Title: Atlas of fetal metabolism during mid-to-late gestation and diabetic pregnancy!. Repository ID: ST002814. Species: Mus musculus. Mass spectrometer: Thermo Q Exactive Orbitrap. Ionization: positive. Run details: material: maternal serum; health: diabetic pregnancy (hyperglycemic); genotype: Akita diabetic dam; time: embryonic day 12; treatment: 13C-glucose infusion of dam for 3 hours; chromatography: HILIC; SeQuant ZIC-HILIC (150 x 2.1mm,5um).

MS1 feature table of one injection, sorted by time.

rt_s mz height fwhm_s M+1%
702 320.926 5.0e3 25 -
702 218.935 4.5e3 21 -
702 276.920 4.3e3 35 -
702 106.972 4.0e3 32 -
702 212.111 3.8e3 32 -
702 117.139 3.5e3 35 -
705 193.094 3.7e4 60 -
705 396.914 1.5e4 35 -
705 322.909 1.4e4 28 -
705 400.886 1.4e4 28 -
705 313.982 1.3e4 32 -
705 318.937 1.1e4 28 -
705 202.068 9.6e3 28 -
705 302.916 8.0e3 35 -
705 273.959 7.8e3 35 -
705 244.932 7.6e3 22 -
705 212.033 7.6e3 39 -
705 274.993 7.3e3 39 -
705 307.076 7.0e3 21 -
705 346.981 6.3e3 32 -
705 78.956 6.0e3 39 -
705 203.052 5.2e3 25 -
705 492.986 5.0e3 42 -
705 315.148 4.2e3 49 -
709 198.000 8.7e3 42 -
709 413.117 6.6e3 14 -
712 84.081 5.4e4 14 -
712 231.068 4.3e4 14 -
712 325.159 2.4e4 18 -
712 209.068 9.6e3 32 -
716 289.052 5.9e4 41 -
716 257.152 2.4e4 41 -
716 345.047 2.4e4 40 -
716 311.034 1.8e4 40 -
719 131.089 2.2e5 10 -
719 147.085 1.1e5 20 -
719 147.124 9.4e4 30 -
719 267.070 7.7e4 37 -
719 361.120 5.0e4 30 31
719 147.062 2.6e4 34 -
719 457.139 1.7e4 30 -
719 511.152 1.6e4 24 -
719 279.202 1.3e4 17 -
719 290.268 1.2e4 256 -
723 147.129 2.5e5 17 16
723 246.180 9.3e4 21 -
723 435.157 5.4e4 30 -
723 130.046 5.0e4 20 -
723 130.070 4.9e4 17 -
723 212.011 4.3e4 27 -
723 340.189 3.8e4 27 -
723 527.249 3.1e4 27 -
723 207.091 3.0e4 34 -
723 380.180 3.0e4 27 -
723 169.035 3.0e4 21 -
723 169.070 2.9e4 30 -
723 402.163 2.6e4 40 -
723 505.267 2.6e4 24 -
723 561.256 2.6e4 20 -
723 375.136 2.2e4 27 -
723 391.184 2.0e4 20 -
723 293.082 2.0e4 13 -
723 383.102 1.7e4 24 -
723 525.009 1.7e4 30 -
726 337.181 3.0e5 27 14
726 185.068 2.7e5 27 8
726 84.081 2.7e5 24 -
726 129.102 2.0e5 24 13
726 207.050 7.0e4 34 -
726 413.175 4.3e4 24 -
726 631.366 3.7e4 16 -
726 74.024 3.4e4 24 -
726 204.134 2.3e4 21 -
726 331.172 2.3e4 20 -
726 555.133 2.2e4 24 -
726 353.155 2.0e4 20 -
726 131.083 2.0e4 20 -
726 101.107 1.7e4 17 -
726 515.160 1.7e4 20 -
726 118.068 1.4e4 369 -
726 137.067 1.4e4 17 -
726 166.107 1.3e4 305 -
726 385.243 1.3e4 20 -
726 251.085 1.1e4 16 -
730 147.090 2.3e5 20 20
730 359.163 1.3e5 30 11
730 147.122 1.1e5 24 -
730 475.167 5.8e4 27 -
730 212.129 5.1e4 27 -
730 609.384 4.8e4 16 -
730 483.286 4.6e4 24 -
730 112.076 4.3e4 24 -
730 212.063 4.0e4 30 -
730 447.032 3.6e4 34 -
730 463.280 3.4e4 20 -
730 212.105 3.4e4 249 -
730 130.081 3.2e4 24 -
730 169.118 3.0e4 30 -
730 347.073 2.6e4 30 -
730 293.273 2.6e4 17 -
